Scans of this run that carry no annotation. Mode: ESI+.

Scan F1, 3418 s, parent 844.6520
184.055   8; 552.485   2; 633.647   3; 645.763   4; 657.629   4; 659.637   54; 661.577   3; 703.702   35; 746.602   3; 785.622   29; 786.653   100; 801.612   5; 821.449   3; 826.937   8; 832.626   2

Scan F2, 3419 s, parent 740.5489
95.085   3; 119.086   3; 121.101   3; 129.055   3; 146.982   38; 164.008   3; 203.180   5; 204.183   5; 279.268   12; 280.300   3; 281.303   3; 361.274   21; 362.277   39; 363.280   26; 378.277   9; 379.280   12; 380.283   6; 535.508   21; 557.491   10; 599.491   3; 681.482   100; 740.557   32

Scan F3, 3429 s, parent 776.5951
184.032   100; 185.051   21; 186.031   6; 387.373   16; 390.346   54; 392.352   4; 418.445   3; 591.699   3; 732.568   4; 758.663   11

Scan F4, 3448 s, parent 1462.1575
718.623   87; 732.639   10; 744.647   100; 758.652   13; 901.660   8; 927.699   6; 1403.264   6

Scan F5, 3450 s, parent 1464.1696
718.619   11; 719.731   17; 720.642   100; 721.251   3; 734.658   12; 744.665   80; 745.655   15; 746.651   8; 758.645   15; 759.711   2; 903.768   5; 927.685   11; 1405.277   6

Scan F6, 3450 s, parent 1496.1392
121.079   5; 124.999   7; 133.934   3; 184.073   100; 185.077   15; 200.944   4; 330.095   3; 330.119   3; 397.305   4; 616.966   4; 1288.969   5; 1401.119   4

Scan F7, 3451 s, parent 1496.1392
720.617   69; 721.707   100; 722.705   91; 723.718   21; 734.808   10; 735.728   17; 736.694   9; 751.361   5; 774.783   47; 775.709   76; 776.735   74; 777.776   32; 788.831   9; 789.809   18; 790.804   11; 958.639   9; 959.667   8; 1124.501   12; 1136.813   12; 1137.789   9; 1437.345   10; 1438.330   13

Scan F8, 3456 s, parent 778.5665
184.033   8; 185.012   3; 185.996   2; 295.348   3; 385.332   20; 386.334   37; 387.335   19; 389.365   27; 390.339   66; 392.354   78; 393.346   100; 394.333   39; 637.663   4; 759.694   17; 760.695   38

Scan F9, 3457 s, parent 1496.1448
720.714   69; 721.718   100; 722.724   42; 734.977   9; 735.772   14; 736.931   4; 746.751   10; 747.805   24; 748.709   18; 749.844   22; 761.955   6; 774.718   48; 775.770   62; 776.755   26; 788.785   8; 789.760   18; 904.859   5; 957.932   6; 958.850   7; 959.904   7; 1436.359   8; 1437.407   12

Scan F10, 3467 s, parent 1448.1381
603.584   6; 604.737   7; 605.559   5; 703.718   4; 744.723   12; 745.631   16; 746.677   100; 927.751   3; 966.406   3; 968.691   2; 1430.311   3

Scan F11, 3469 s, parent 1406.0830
339.260   9; 340.365   17; 364.270   48; 365.282   28; 366.320   6; 464.400   3; 561.746   14; 562.641   34; 563.524   10; 684.703   5; 685.623   15; 686.620   7; 702.568   100; 703.698   89; 704.714   71; 924.825   5; 925.786   13; 926.879   46; 1065.918   2; 1153.660   5; 1158.089   4; 1265.177   3

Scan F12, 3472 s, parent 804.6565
183.969   4; 385.345   4; 386.284   6; 387.262   4; 418.302   16; 419.324   27; 420.316   13; 605.594   100; 619.602   7; 635.658   3; 663.623   3; 745.826   3; 746.633   41; 786.636   7

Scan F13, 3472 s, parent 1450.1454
606.452   3; 630.671   3; 702.611   6; 703.692   10; 704.688   5; 706.753   5; 718.718   4; 720.676   4; 725.751   8; 732.727   10; 744.812   13; 745.791   4; 746.757   90; 747.723   100; 748.638   73; 760.971   6; 772.675   5; 968.906   5; 970.001   7; 971.445   5; 1414.149   3; 1432.799   3

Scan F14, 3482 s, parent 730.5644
95.085   3; 184.073   35; 292.299   2; 293.304   4; 311.314   2; 339.289   64; 340.293   100; 341.295   60; 390.276   9; 391.280   16; 392.281   9; 712.554   3; 730.571   4

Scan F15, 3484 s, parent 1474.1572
400.278   6; 545.646   8; 601.858   10; 653.389   3; 668.919   3; 730.687   8; 742.538   19; 744.327   13; 746.630   100; 756.562   3; 758.849   9; 769.368   7; 770.929   20; 772.711   72; 782.751   21; 786.706   7; 870.813   22; 995.025   35; 995.789   6; 1117.956   8; 1332.066   6; 1430.092   17

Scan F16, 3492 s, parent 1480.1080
719.598   13; 720.702   72; 721.841   43; 733.821   22; 734.775   65; 735.709   49; 746.703   93; 747.684   100; 748.726   22; 749.750   13; 752.841   5; 760.760   51; 761.746   49; 763.716   7; 774.825   11; 831.754   6; 915.703   5; 918.072   11; 918.950   5; 927.792   5; 1421.292   5; 1422.334   11

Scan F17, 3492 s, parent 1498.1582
629.816   29; 746.805   100; 747.791   16; 749.764   10; 751.681   37; 775.689   23; 781.823   27; 796.692   49; 797.737   75; 932.676   36; 980.052   24; 996.952   53; 997.879   12; 1090.046   27; 1241.030   34; 1353.056   96; 1438.210   10; 1439.582   32

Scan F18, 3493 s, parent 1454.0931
339.323   5; 361.269   9; 364.270   9; 392.298   33; 484.350   3; 561.559   7; 611.700   11; 702.564   39; 734.669   4; 752.599   100; 952.827   17; 974.871   12

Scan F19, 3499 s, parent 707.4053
183.998   19; 321.984   35; 333.351   28; 351.357   100; 371.143   2; 561.589   2; 564.632   4; 565.621   7; 566.641   13; 583.589   5; 587.721   4; 609.568   7; 688.690   4; 689.751   16; 690.435   41

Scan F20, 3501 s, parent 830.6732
183.966   72; 444.315   6; 445.364   8; 446.410   8; 470.335   10; 564.513   4; 605.666   4; 611.656   4; 619.841   4; 631.674   78; 645.666   100; 646.545   3; 677.701   5; 689.652   35; 707.667   4; 771.051   6; 771.659   36; 772.793   19; 787.612   17; 788.934   3; 812.728   27; 813.773   10

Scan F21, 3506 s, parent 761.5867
183.991   100; 184.980   8; 294.303   22; 295.281   5; 296.302   2; 320.283   2; 636.482   4

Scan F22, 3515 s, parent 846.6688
183.999   26; 283.249   4; 309.287   5; 660.689   5; 661.703   47; 663.636   3; 705.720   8; 723.656   2; 786.696   12; 787.699   84; 788.729   100; 828.402   3; 829.006   3

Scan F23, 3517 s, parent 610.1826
147.066   4; 149.045   14; 221.084   31; 225.043   2; 239.095   9; 266.999   12; 281.051   19; 285.010   20; 299.062   13; 326.966   3; 344.976   3; 355.070   100; 400.984   15; 415.037   11; 418.995   4; 489.055   3

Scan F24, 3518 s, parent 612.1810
149.045   21; 221.084   41; 222.085   12; 223.081   14; 239.095   10; 266.999   12; 268.997   8; 281.051   22; 282.052   9; 283.049   14; 285.010   22; 286.010   10; 287.007   16; 299.062   12; 301.059   10; 355.070   72; 356.071   53; 357.068   100; 400.984   7; 401.986   8; 402.983   20; 417.035   13

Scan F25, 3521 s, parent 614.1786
149.045   20; 151.042   9; 221.084   23; 222.084   12; 223.081   25; 241.092   9; 268.996   9; 281.051   8; 283.048   18; 285.010   9; 286.010   8; 287.007   23; 301.059   12; 355.070   21; 356.070   28; 357.067   100; 358.068   51; 359.065   56; 402.984   11; 404.980   13; 417.035   8; 419.032   10

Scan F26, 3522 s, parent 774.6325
184.028   100; 185.025   17; 186.009   3; 414.330   2; 633.642   5; 651.665   2; 731.609   28

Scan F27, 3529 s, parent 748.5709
183.975   68; 184.986   16; 185.964   4; 605.670   8; 606.649   14; 607.628   100

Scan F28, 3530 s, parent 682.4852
283.288   42; 292.360   19; 311.292   77; 331.346   16; 396.430   50; 426.399   93; 444.381   16; 494.460   14; 507.602   19; 512.388   21; 520.694   14; 536.480   45; 537.536   75; 552.658   28; 562.636   29; 584.738   23; 605.921   14; 626.494   35; 647.685   41; 664.650   100; 665.504   94; 666.300   32

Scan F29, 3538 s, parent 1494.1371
605.660   65; 606.672   100; 607.654   25; 706.746   18; 707.927   4; 720.706   5; 722.789   5; 734.797   7; 746.607   62; 747.731   86; 748.729   35; 759.641   4; 760.756   19; 761.712   19; 774.743   5; 786.767   5; 788.633   16; 789.721   7; 870.805   5; 944.453   8; 982.859   6; 1348.025   6

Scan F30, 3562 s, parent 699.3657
305.353   13; 323.372   75; 324.357   30; 340.117   11; 341.132   13; 342.114   19; 680.620   5; 682.382   100

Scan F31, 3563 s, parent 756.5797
93.070   2; 95.085   5; 109.101   3; 146.982   9; 184.073   12; 294.315   4; 295.318   5; 363.290   56; 364.292   100; 365.295   62; 391.320   6; 392.294   12; 392.319   11; 393.296   18; 394.298   10; 551.546   6; 573.472   3; 615.571   5; 697.515   19; 756.589   4

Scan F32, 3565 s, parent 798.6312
183.987   100; 184.988   10; 615.657   2; 656.669   10; 657.645   22; 738.613   8; 739.591   12; 755.595   3; 798.639   16

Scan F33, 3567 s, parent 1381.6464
731.509   6; 773.725   19; 788.807   54; 810.707   41; 812.761   5; 814.735   100; 815.703   14; 852.789   3; 877.726   12; 1014.856   8; 1038.113   12; 1098.825   5; 1137.008   12; 1177.907   7; 1178.999   7; 1293.891   11; 1346.791   11; 1365.579   21

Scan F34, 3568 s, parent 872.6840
183.995   18; 309.317   52; 464.469   5; 466.555   5; 490.511   5; 560.493   4; 577.689   4; 606.869   5; 662.157   4; 673.746   7; 686.013   4; 686.960   8; 687.850   72; 731.732   100; 771.557   30; 782.862   4; 801.086   5; 812.723   17; 813.699   43; 814.850   60; 854.867   31; 855.926   7

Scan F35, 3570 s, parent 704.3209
109.971   5; 119.151   5; 141.966   4; 184.073   100; 223.259   5; 225.046   5; 273.079   5; 304.788   5; 428.844   5; 499.116   5; 504.410   6; 568.003   6; 656.273   6; 704.323   73

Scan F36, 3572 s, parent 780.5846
360.288   3; 363.333   14; 364.315   5; 387.356   16; 388.347   25; 389.336   15; 390.318   17; 391.370   7; 392.340   61; 393.340   69; 394.350   29; 417.444   4; 418.359   53; 420.390   11; 421.391   14; 422.383   7; 497.404   4; 639.655   100; 721.586   30; 736.656   3; 761.637   9; 762.659   26

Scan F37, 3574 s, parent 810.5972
146.982   100; 184.073   35; 265.253   3; 467.254   6; 469.269   2; 605.551   52; 627.532   77; 751.524   20; 810.600   7

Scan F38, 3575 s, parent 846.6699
184.022   20; 659.657   8; 660.905   13; 661.686   100; 662.288   2; 663.638   4; 704.835   7; 705.654   79; 723.659   8; 748.666   3; 786.634   9; 787.644   56; 788.711   52; 802.707   7; 803.659   38; 810.840   3; 828.847   11

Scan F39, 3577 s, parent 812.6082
95.085   2; 120.966   3; 125.000   4; 146.982   91; 147.985   6; 184.073   100; 185.077   6; 207.998   15; 265.253   2; 467.253   3; 468.256   3; 605.551   10; 606.554   38; 607.558   10; 627.532   9; 628.535   45; 629.539   13; 752.527   10; 753.531   3

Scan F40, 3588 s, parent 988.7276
257.985   21; 337.350   19; 372.068   19; 502.276   14; 551.636   17; 646.784   51; 655.878   15; 720.879   13; 774.057   20; 785.002   13; 825.720   57; 826.835   41; 837.748   21; 858.302   51; 876.722   14; 891.305   15; 929.256   31; 940.481   17; 945.858   21; 953.128   30; 954.067   35; 971.007   100

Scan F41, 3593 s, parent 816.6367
183.971   100; 184.949   25; 185.946   9; 605.610   2; 631.608   21; 693.507   3; 718.654   4; 757.550   15; 773.591   7

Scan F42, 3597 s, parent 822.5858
184.020   21; 681.681   100; 762.660   12; 763.665   10

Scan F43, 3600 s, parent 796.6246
184.033   54; 528.460   2; 654.804   6; 655.695   100; 735.672   2; 736.671   26; 737.650   17; 752.656   4

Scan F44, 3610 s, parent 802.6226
184.004   30; 414.333   7; 491.374   3; 509.385   3; 603.651   5; 617.731   2; 640.819   3; 661.689   15; 679.706   8; 758.821   4; 759.671   100; 760.645   3

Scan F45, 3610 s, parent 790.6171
125.000   3; 146.982   6; 184.073   100; 185.077   22; 186.078   18; 187.081   3; 387.289   3; 668.597   6; 733.512   6

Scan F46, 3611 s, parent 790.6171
184.040   19; 185.033   5; 186.042   4; 361.332   4; 387.336   41; 406.378   100; 432.389   24; 605.680   7; 606.689   12; 607.688   64; 651.675   16; 668.752   3; 694.742   3; 732.942   2; 733.655   18; 748.662   3; 749.692   3; 774.795   16

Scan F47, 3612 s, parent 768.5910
183.973   6; 363.395   2; 378.258   3; 379.322   7; 390.314   21; 406.324   10; 407.344   2; 432.450   5; 585.698   2; 605.666   2; 627.615   75; 670.540   5; 708.743   6; 709.593   100; 725.603   14; 750.714   6

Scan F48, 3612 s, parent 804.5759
120.966   37; 145.998   9; 164.008   73; 184.073   100; 185.077   11; 307.299   8; 308.303   8; 414.275   16; 415.277   13; 491.254   11; 492.257   17; 509.264   5; 510.267   6; 640.575   13; 641.581   11; 662.556   39; 663.559   28; 680.568   6; 759.529   6; 760.533   90; 761.536   59; 804.565   18

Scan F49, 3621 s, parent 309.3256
309.221   1; 309.236   1; 309.269   1; 309.326   100

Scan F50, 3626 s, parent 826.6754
120.966   7; 125.000   3; 164.008   7; 184.073   100; 185.077   12; 186.077   4; 222.014   8; 335.330   3; 487.221   6; 605.553   4; 627.533   4; 685.552   14; 703.559   2; 783.529   13

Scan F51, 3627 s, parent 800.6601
183.940   100; 184.946   17; 185.947   3; 615.557   2; 620.683   3; 658.720   2; 659.678   17; 740.609   3; 757.539   9; 781.983   2; 782.842   10

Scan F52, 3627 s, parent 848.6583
184.073   15; 848.659   100

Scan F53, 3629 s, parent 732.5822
184.011   18; 266.273   2; 267.239   3; 339.337   9; 340.341   14; 341.344   8; 364.327   75; 365.303   100; 366.279   50; 367.336   20; 368.357   35; 369.371   22; 391.334   2; 392.356   39; 393.322   62; 394.312   35; 418.362   2; 419.369   3; 420.331   2; 591.678   5; 713.709   10; 714.678   44

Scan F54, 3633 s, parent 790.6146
184.048   73; 185.026   13; 186.030   4; 605.666   100; 747.699   2

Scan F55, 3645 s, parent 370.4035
151.110   2; 194.914   3; 247.256   2; 289.116   4; 293.302   2; 310.327   2; 313.084   3; 324.367   10; 325.382   3; 329.165   10; 340.304   8; 353.409   100; 355.211   9; 362.384   6

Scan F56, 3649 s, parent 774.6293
125.000   3; 184.073   100; 185.077   16; 186.078   5

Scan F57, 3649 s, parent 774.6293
184.031   100; 185.016   18; 186.064   4; 504.542   2; 505.437   5; 731.620   4

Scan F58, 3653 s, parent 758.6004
184.038   46; 339.354   11; 340.338   13; 341.365   7; 364.318   5; 365.346   7; 366.347   3; 367.394   16; 368.385   27; 369.392   19; 390.343   65; 391.362   100; 392.358   54; 418.391   36; 419.408   62; 420.388   45; 447.404   5; 448.434   4; 617.725   54; 698.667   3; 739.784   5; 740.729   46

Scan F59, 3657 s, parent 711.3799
307.345   3; 319.276   20; 336.369   3; 337.337   100; 340.004   30; 441.345   3; 442.316   8; 470.338   2; 564.604   5; 565.649   30; 586.629   5; 587.612   11; 590.735   23; 591.693   18; 612.627   24; 613.595   13; 692.681   5; 693.720   14; 694.415   45

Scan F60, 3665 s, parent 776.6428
125.000   3; 184.073   100; 185.077   20; 186.078   8; 652.601   14

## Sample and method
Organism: Homo sapiens
Mass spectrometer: LTQ Orbitrap Velos
Method: lipidomics, positive mode
Treatment: icMERS-CoV infection
Material: Calu-3 2B4 cells
Time: 3 hours
Study: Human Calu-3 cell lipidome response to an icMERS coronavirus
